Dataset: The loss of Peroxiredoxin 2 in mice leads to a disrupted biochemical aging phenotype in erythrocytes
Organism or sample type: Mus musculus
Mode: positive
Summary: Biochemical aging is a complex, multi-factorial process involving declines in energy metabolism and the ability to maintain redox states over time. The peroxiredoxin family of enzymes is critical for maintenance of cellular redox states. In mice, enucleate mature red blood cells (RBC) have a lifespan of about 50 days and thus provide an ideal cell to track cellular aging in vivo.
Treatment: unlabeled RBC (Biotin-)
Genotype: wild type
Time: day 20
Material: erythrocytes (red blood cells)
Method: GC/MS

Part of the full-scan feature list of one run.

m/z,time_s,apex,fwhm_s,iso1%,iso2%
195.2,387,2.1e5,1,-,-
58.2,387,2.1e5,1,-,-
57.1,387,1.7e5,1,-,-
55.2,387,1.6e5,1,-,-
208.2,387,1.4e5,3,-,-
78.0,387,1.2e5,1,-,-
152.1,387,1.1e5,1,-,-
67.0,387,1.1e5,2,-,-
81.2,387,8.3e4,1,-,-
83.1,387,7.7e4,2,-,-
193.1,387,7.4e4,3,-,-
126.1,387,6.8e4,1,-,-
70.0,388,1.9e5,1,-,-
71.4,388,1.3e5,2,-,-
429.1,388,1.0e5,1,42,-
96.9,388,9.2e4,1,-,-
67.4,388,8.8e4,2,-,-
324.9,388,8.5e4,2,-,-
343.0,388,7.7e4,1,-,-
342.1,388,1.9e5,1,-,-
340.7,388,1.5e5,2,-,-
341.5,389,6.8e4,1,-,-
191.1,389,9.1e4,5,-,-
248.3,390,1.3e5,1,-,-
100.2,390,7.7e4,1,-,-
188.2,390,6.7e4,2,-,-
146.7,390,2.6e5,2,-,-
175.2,390,1.7e5,1,-,-
173.3,390,1.1e5,1,-,-
86.2,390,9.6e4,2,-,-
131.1,390,8.5e4,1,-,-
133.1,390,1.0e5,2,-,-
206.2,391,1.0e5,2,-,-
76.2,392,1.9e5,2,-,-
281.0,392,1.7e5,2,-,-
163.2,392,1.4e5,1,-,-
57.2,392,1.3e5,2,-,-
119.1,392,1.2e5,2,-,-
299.1,392,1.1e5,1,-,-
169.2,392,1.0e5,2,-,-
266.3,392,8.9e4,1,-,-
84.2,392,8.4e4,2,-,-
143.2,392,7.8e4,2,-,-
80.5,392,6.8e4,2,-,-
68.1,392,2.9e5,1,-,-
198.2,392,2.7e5,1,9,-
96.1,392,2.6e5,1,-,-
104.1,392,2.6e5,2,-,-
111.1,392,2.5e5,1,-,-
253.2,392,2.4e5,1,14,8
95.1,392,2.2e5,1,-,-
70.2,392,2.1e5,2,-,-
120.1,392,2.0e5,1,-,-
148.1,392,1.9e5,2,-,-
81.1,392,1.9e5,1,-,-
146.1,392,1.7e5,2,-,-
177.2,392,1.6e5,1,20,9
71.2,392,1.6e5,1,-,-
212.2,392,1.5e5,2,-,-
170.1,392,1.3e5,1,-,-
78.1,392,1.3e5,1,-,-
59.1,392,1.2e5,1,-,-
54.1,392,1.2e5,1,-,-
86.1,392,1.1e5,2,-,-
209.1,392,1.1e5,2,-,-
133.1,392,1.1e5,2,-,-
183.2,392,1.0e5,1,-,-
139.2,392,9.5e4,2,-,-
193.2,392,9.4e4,2,-,-
118.0,392,8.0e4,1,-,-
123.1,392,8.0e4,2,-,-
79.2,392,7.9e4,2,-,-
210.2,392,7.8e4,1,-,-
161.9,392,7.7e4,2,-,-
105.0,392,7.7e4,1,-,-
137.1,392,7.5e4,1,-,-
197.2,392,7.3e4,1,-,-
66.9,392,7.0e4,2,-,-
211.2,392,6.8e4,2,-,-
55.1,393,1.7e5,2,-,-
82.0,393,1.7e5,2,-,-
58.1,393,1.2e5,2,-,-
109.1,393,1.1e5,2,-,-
85.2,393,9.7e4,1,-,-
92.2,393,9.4e4,1,-,-
110.1,393,8.5e4,1,-,-
189.3,393,8.1e4,2,-,-
117.2,393,8.1e4,2,-,-
149.1,393,8.0e4,4,-,-
161.3,393,6.9e4,2,-,-
165.1,393,6.9e4,2,-,-
192.2,393,7.5e4,3,-,-
191.1,395,8.0e4,3,-,-
280.7,395,9.1e4,1,-,-
208.1,395,1.5e5,4,-,-
192.8,395,6.4e4,2,-,-
281.3,396,9.6e4,2,-,-
72.3,396,1.3e5,1,-,-
52.1,396,6.6e4,1,-,-
148.1,397,1.1e5,3,-,-
206.0,398,6.5e4,1,-,-
281.2,399,1.2e5,3,-,-
74.1,399,9.6e4,3,-,-
72.3,399,1.5e5,2,-,-
98.1,399,3.2e5,1,8,-
82.2,399,1.3e5,2,-,-
221.4,399,9.2e4,1,-,-
97.1,400,8.6e4,2,-,-
282.0,400,7.2e4,3,-,-
189.2,400,7.9e4,1,-,-
146.2,401,9.3e4,3,-,-
148.1,402,1.4e5,3,-,-
66.1,402,7.0e4,4,-,-
208.8,402,1.2e5,3,-,-
149.2,402,9.1e4,1,-,-
193.1,402,7.1e4,1,-,-
96.0,403,1.2e5,1,-,-
206.3,403,9.5e4,2,-,-
76.1,403,9.4e4,2,-,-
205.0,403,7.2e4,2,-,-
96.9,403,6.8e4,1,-,-
120.0,403,6.7e4,2,-,-
110.1,403,6.7e4,1,-,-
205.8,403,1.1e5,2,-,-
133.2,403,9.6e4,3,-,-
192.2,405,8.6e4,3,-,-
279.2,405,1.8e5,1,-,-
151.2,405,1.4e5,1,-,-
410.1,405,1.3e5,1,-,-
146.0,405,1.2e5,4,-,-
211.1,405,9.4e4,2,-,-
225.2,405,8.6e4,1,-,-
228.9,405,8.6e4,1,-,-
226.3,405,7.1e4,1,-,-
249.0,405,6.8e4,2,-,-
131.1,405,6.4e4,6,-,-
206.2,405,2.5e5,2,-,-
281.2,405,2.1e5,3,32,-
221.2,405,1.7e5,1,-,-
205.1,405,1.4e5,2,-,-
283.3,405,9.7e4,2,-,-
149.1,405,8.7e4,7,-,-
70.9,405,7.5e4,1,-,-
411.3,405,6.9e4,2,-,-
252.2,405,6.5e4,1,-,-
69.0,406,1.5e5,2,-,-
205.6,406,1.3e5,2,-,-
146.2,406,8.5e4,3,-,-
223.1,406,7.5e4,1,-,-
210.2,406,6.5e4,3,-,-
299.1,406,2.0e5,2,-,-
279.4,406,1.4e5,1,-,-
300.2,406,9.6e4,2,-,-
188.2,406,9.5e4,2,-,-
193.1,406,8.6e4,3,-,-
297.8,406,7.7e4,3,-,-
77.0,407,2.3e5,4,-,-
191.1,407,1.9e5,2,-,-
168.1,407,1.6e5,1,14,-
71.8,407,1.6e5,2,-,-
100.1,407,1.1e5,3,-,-
59.1,407,8.8e4,3,-,-
248.1,407,8.2e4,2,-,-
298.5,407,8.0e4,1,-,-
294.3,407,7.7e4,2,-,-
122.1,407,2.0e5,1,10,-
70.1,407,1.6e5,2,-,-
186.2,407,1.0e5,1,-,-
144.2,407,9.9e4,2,-,-
56.1,407,7.5e4,1,-,-
120.1,407,7.1e4,2,-,-
86.1,409,3.0e5,1,7,-
281.1,409,2.3e5,1,-,-
188.3,409,9.5e4,2,-,-
282.1,409,9.0e4,2,-,-
221.2,412,1.0e5,2,27,-
120.1,413,6.9e4,1,-,-
132.8,413,1.0e5,1,-,-
217.2,414,2.7e5,2,-,-
146.4,414,1.8e5,2,-,-
203.1,414,1.6e5,2,-,-
306.2,414,9.3e4,1,30,-
190.1,414,8.1e4,2,-,-
193.1,414,7.0e4,2,-,-
135.1,414,6.9e4,1,-,-
278.2,415,2.8e5,1,-,-
148.1,415,2.4e5,1,-,-
116.1,415,2.3e5,1,-,-
133.1,415,2.3e5,1,-,-
216.2,415,1.8e5,1,-,-
189.2,415,1.7e5,1,-,-
216.7,415,1.4e5,2,-,-
115.1,415,1.2e5,1,-,-
279.3,415,1.1e5,2,19,-
117.1,415,1.1e5,1,-,-
101.1,415,9.9e4,1,-,-
149.1,415,9.9e4,3,-,-
103.0,415,8.7e4,2,-,-
70.1,415,8.4e4,2,-,-
213.2,415,8.1e4,1,-,-
